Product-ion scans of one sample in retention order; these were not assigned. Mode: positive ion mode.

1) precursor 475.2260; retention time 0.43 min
84.081 6
119.946 5
138.054 7
154.061 4
202.106 4
327.154 6
401.191 12
457.216 8
475.226 100

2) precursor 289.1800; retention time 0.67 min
72.081 6
84.960 6
86.096 11
90.977 9
101.060 11
101.970 5
110.071 7
126.054 6
131.082 6
134.949 6
220.935 7
237.909 7
248.901 12
289.176 100

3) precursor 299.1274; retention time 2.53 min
52.939 2
70.066 4
81.071 3
86.097 3
123.044 93
129.070 3
133.065 6
137.061 15
139.087 3
145.102 3
149.060 27
151.076 4
163.076 13
175.075 42
176.082 3
189.091 4
253.884 6
282.125 8
299.126 100

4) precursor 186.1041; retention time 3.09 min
70.066 2
83.086 2
84.960 16
88.022 11
89.061 2
145.102 2
163.115 2
178.213 2
186.104 100

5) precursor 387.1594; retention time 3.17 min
86.097 6
126.092 2
129.103 2
166.087 11
180.102 100
181.106 7
187.145 3
245.165 7
266.067 2
305.187 12

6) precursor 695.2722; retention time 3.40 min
81.021 5
119.975 7
120.010 6
180.101 12
207.886 7
228.031 34
343.165 40
344.174 100
405.109 31
454.007 7
570.189 15

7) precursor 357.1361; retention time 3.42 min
50.904 5
69.947 5
86.097 11
93.127 6
122.161 8
137.060 12
151.038 7
183.065 6
191.038 6
199.180 10
229.158 13
232.095 100
357.135 15

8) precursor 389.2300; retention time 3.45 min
81.070 10
83.056 6
95.086 8
107.086 7
121.101 7
145.101 7
147.171 6
149.097 6
152.011 6
159.116 9
185.133 8
371.263 11
380.957 7
389.233 100

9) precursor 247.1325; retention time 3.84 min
81.070 11
99.044 52
101.060 12
105.070 28
119.086 32
124.087 13
131.086 16
133.065 15
145.065 24
145.101 14
147.081 11
149.060 12
159.080 10
159.117 42
183.117 25
185.096 38
187.112 90
187.148 11
201.127 56
201.164 10
229.122 100
247.132 69

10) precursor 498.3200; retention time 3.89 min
90.038 11
92.017 11
98.060 8
107.086 4
108.048 100
109.102 3
110.028 8
121.101 3
157.102 3
166.087 3
211.149 4
337.254 10
380.296 14
398.305 44
409.276 4
416.316 20
427.286 12
434.326 39
444.296 3
462.304 25
480.315 8
498.325 8

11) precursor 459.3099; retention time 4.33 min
69.070 22
81.070 32
93.070 36
95.086 37
105.070 23
107.086 37
109.101 54
119.086 22
121.101 31
123.116 21
133.102 25
145.101 37
147.117 26
149.133 21
151.076 13
159.117 28
161.133 21
163.111 18
247.169 19
277.180 100
441.256 17
441.301 31

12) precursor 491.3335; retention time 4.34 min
51.042 2
67.055 2
69.070 2
81.070 5
82.946 2
85.065 2
93.070 3
95.086 4
105.070 2
107.086 3
109.102 3
121.101 5
126.927 2
139.112 2
145.102 3
159.118 3
446.467 3
491.334 100

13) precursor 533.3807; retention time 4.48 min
75.003 6
105.034 9
136.972 5
142.131 5
243.082 5
273.137 6
326.323 5
346.241 6
362.233 21
374.119 6
447.240 28
465.250 29
509.237 6
533.388 100

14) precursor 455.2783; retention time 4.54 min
69.070 23
81.070 28
93.070 20
95.086 27
107.086 25
109.065 32
109.101 35
121.065 28
121.101 23
123.081 12
123.117 19
135.117 23
145.102 11
147.118 14
157.101 12
159.117 12
171.117 10
173.133 10
197.133 11
409.274 10
437.263 20
455.276 100

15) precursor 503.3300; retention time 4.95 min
53.079 4
93.070 7
95.086 14
105.070 7
109.101 7
119.086 5
121.101 6
123.117 5
133.102 8
145.102 7
201.818 5
203.215 5
242.093 5
503.334 100

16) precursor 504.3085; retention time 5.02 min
81.070 6
95.086 5
107.086 3
109.101 6
130.050 3
148.005 11
185.133 3
414.295 5
450.333 3
485.330 4
504.311 100

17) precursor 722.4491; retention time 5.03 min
168.103 5
180.102 100
278.806 4
305.185 28
430.271 46

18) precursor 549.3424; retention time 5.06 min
124.075 2
134.096 25
180.102 100
181.106 3
257.165 29
450.538 2

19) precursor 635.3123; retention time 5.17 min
164.048 2
180.103 5
224.060 17
242.071 6
254.073 4
331.137 21
343.141 10
349.144 100
350.148 7
361.145 2
367.155 31
385.143 8
456.215 10
510.227 14
635.318 5

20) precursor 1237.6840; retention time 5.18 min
138.987 2
148.073 13
182.156 2
192.771 2
202.084 53
212.066 20
224.044 2
224.066 91
315.168 100
316.172 3
327.169 14
330.916 3
337.150 55
349.150 12
435.721 2
619.347 11
641.329 4
714.519 2
854.613 2
1053.301 3

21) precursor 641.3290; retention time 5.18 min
212.066 37
224.066 100
225.069 3
315.168 20
337.150 67
338.152 4
349.150 12
641.330 2

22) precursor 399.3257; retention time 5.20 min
69.070 27
81.070 24
95.086 48
105.070 12
107.086 24
109.101 36
121.101 31
127.112 24
131.086 13
135.117 11
145.102 31
147.117 25
149.133 13
159.117 24
161.133 12
199.149 12
201.164 12
253.195 26
271.205 26
381.277 19
381.317 47
399.330 100

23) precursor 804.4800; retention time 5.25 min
52.997 3
77.999 4
165.935 5
178.820 5
180.102 87
190.087 5
305.187 7
380.749 5
413.266 100
414.271 34
521.001 5

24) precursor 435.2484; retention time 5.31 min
69.070 7
81.070 11
83.086 8
93.070 7
95.085 11
107.086 7
109.101 10
119.085 6
121.102 9
131.085 7
133.101 6
135.080 6
135.117 6
145.101 6
147.117 5
149.096 7
153.092 8
157.101 7
159.118 6
173.133 9
329.184 10
435.248 100

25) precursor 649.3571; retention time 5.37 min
63.920 3
140.068 7
148.073 29
190.085 9
202.084 100
208.835 4
221.162 4
232.093 6
281.164 8
313.152 26
315.168 66
327.169 19
617.331 19

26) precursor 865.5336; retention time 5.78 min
55.918 4
80.948 100
82.878 5
82.945 8
135.941 5
151.111 5
182.171 4
198.971 5
308.182 6
316.202 5
437.263 20
473.240 45
473.309 5
474.248 6
547.549 6
557.585 5
644.454 5
677.104 5

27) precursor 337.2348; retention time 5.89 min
81.070 2
151.922 3
209.116 3
220.070 4
283.031 4
299.062 11
337.234 100

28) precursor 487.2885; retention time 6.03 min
80.948 100

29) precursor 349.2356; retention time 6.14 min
81.070 3
164.083 13
165.091 100
166.094 7
205.122 3
349.235 50

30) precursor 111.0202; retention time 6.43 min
55.055 4
67.055 3
69.070 13
70.066 2
77.999 13
83.060 3
87.004 100
88.004 68
89.002 3
96.009 11
97.010 35
98.008 4
100.011 2

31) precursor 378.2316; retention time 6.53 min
243.089 3
319.194 43
337.205 100
338.209 8
355.216 78
356.220 8
378.232 4

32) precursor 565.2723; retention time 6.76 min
64.978 12
78.967 4
153.993 6
155.010 7
158.965 45
429.298 100
430.300 8
510.850 6

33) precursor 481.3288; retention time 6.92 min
223.982 3
345.238 46
439.320 3
441.334 100

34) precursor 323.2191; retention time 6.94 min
62.060 77
81.070 51
83.086 56
95.086 76
97.101 46
109.102 49
135.117 52
135.128 40
140.124 41
259.064 100
265.252 61

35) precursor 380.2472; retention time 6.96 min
79.895 2
80.948 4
85.969 2
88.867 2
174.990 3
189.006 5
267.172 4
317.107 3
318.222 2
321.210 49
322.215 5
339.185 6
339.221 100
340.225 12
348.333 2
357.231 56

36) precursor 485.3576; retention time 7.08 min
118.947 2
164.064 2
250.249 2
321.277 12
347.994 2
426.680 2
485.362 100

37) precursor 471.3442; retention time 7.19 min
52.936 2
53.971 1
278.707 2
289.996 2
343.222 11
346.063 2
369.277 11
406.282 2
441.169 2
453.336 9
471.346 100

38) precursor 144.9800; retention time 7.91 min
62.930 17
103.956 12
121.966 100
144.982 5

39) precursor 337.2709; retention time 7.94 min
64.978 63
90.977 11
200.952 7
337.272 100

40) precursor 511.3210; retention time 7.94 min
90.977 9
98.068 5
326.938 5
469.366 40
470.368 24
511.321 100

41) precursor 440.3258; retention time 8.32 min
69.071 1
81.071 1
90.977 3
111.040 1
142.030 1
158.034 19
158.965 1
219.984 1
305.282 6
440.327 100

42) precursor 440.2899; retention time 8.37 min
90.977 7
172.050 15
213.089 5
260.728 3
291.230 40
440.287 100

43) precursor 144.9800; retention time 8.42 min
62.930 17
103.956 11
121.966 100
144.982 6

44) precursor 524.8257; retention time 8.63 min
120.878 5
184.889 100
186.102 6
252.876 61
265.176 6
320.864 21
347.205 7
358.418 5

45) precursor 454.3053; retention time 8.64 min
83.882 14
186.066 16
291.229 100
314.793 16
342.121 13
378.043 14
433.876 13

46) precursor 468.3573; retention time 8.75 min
55.069 1
90.063 1
103.959 1
134.063 1
184.889 2
186.065 14
223.211 1
305.282 8
468.358 100

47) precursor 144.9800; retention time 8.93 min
62.930 18
103.956 11
121.966 100
144.982 6

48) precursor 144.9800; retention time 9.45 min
62.930 18
103.956 11
121.966 100
144.982 6

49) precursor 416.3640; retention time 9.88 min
95.086 3
150.068 11
151.076 100
152.082 5
155.978 2
177.091 12
191.107 23
205.123 3
278.870 3
280.998 2
307.247 3
416.365 49

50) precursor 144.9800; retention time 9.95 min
62.930 19
103.956 12
121.966 100
144.982 6

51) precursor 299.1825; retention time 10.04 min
90.977 12
119.110 7
162.998 12
175.922 6
299.182 100

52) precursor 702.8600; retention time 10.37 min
73.917 4
90.977 54
99.913 4
154.014 4
158.965 48
226.952 100
237.835 4
244.939 4
364.409 5
369.087 6

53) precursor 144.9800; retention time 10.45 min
62.929 19
103.956 11
121.966 100
144.982 6

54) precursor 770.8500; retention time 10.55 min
90.977 35
142.043 7
158.964 51
226.952 100
362.927 29
428.262 8
430.917 9
560.418 9

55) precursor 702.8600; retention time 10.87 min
90.977 62
158.964 70
226.952 100
325.301 5
362.929 7

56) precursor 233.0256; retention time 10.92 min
52.075 5
85.965 5
87.977 47
104.008 100
147.014 22

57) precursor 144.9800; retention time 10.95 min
62.930 17
103.956 11
121.966 100
144.982 5

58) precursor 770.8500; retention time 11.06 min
90.977 58
139.114 8
158.964 56
201.928 8
226.952 100
335.659 7
362.928 13
575.727 8

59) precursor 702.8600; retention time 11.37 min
52.974 4
90.977 69
158.964 75
177.141 6
226.952 100

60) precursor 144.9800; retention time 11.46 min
62.930 19
103.956 12
121.966 100
144.982 5

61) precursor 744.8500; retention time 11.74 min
57.998 2
59.002 2
64.978 54
90.977 3
158.964 2
200.952 100
301.695 2
336.927 22
365.363 3
404.915 5
416.207 3
435.767 2
529.077 3

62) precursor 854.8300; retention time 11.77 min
64.978 29
68.012 4
90.977 16
96.900 4
158.964 6
174.953 100
200.952 50
226.952 5
242.940 18
310.928 34
378.916 27
446.901 5
490.881 4
538.973 4
695.619 4
698.041 4
774.286 5

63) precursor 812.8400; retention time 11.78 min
64.978 42
90.977 12
158.964 9
200.952 100
226.952 8
336.927 25
404.914 10

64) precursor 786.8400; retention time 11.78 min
60.085 3
64.978 47
66.941 3
90.977 6
106.965 4
134.846 3
158.965 4
174.953 100
200.952 52
226.953 4
242.940 24
310.928 40
378.915 27
446.903 6
573.039 4
590.797 4

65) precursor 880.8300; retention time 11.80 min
64.978 45
90.977 14
158.965 9
200.952 100
226.952 11
336.927 24
404.916 7
589.357 2
640.485 2

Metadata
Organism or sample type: Rattus norvegicus
MS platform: Q Exactive
Preparation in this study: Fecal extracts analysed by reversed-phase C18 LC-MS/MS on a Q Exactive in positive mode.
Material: feces
Setting: chronic disruption of rhythms
Treatment: control diet
Study: ONR Primary - Rat - fecal
Keywords: ONR, Stool, metabolomics, sleep, GNPS
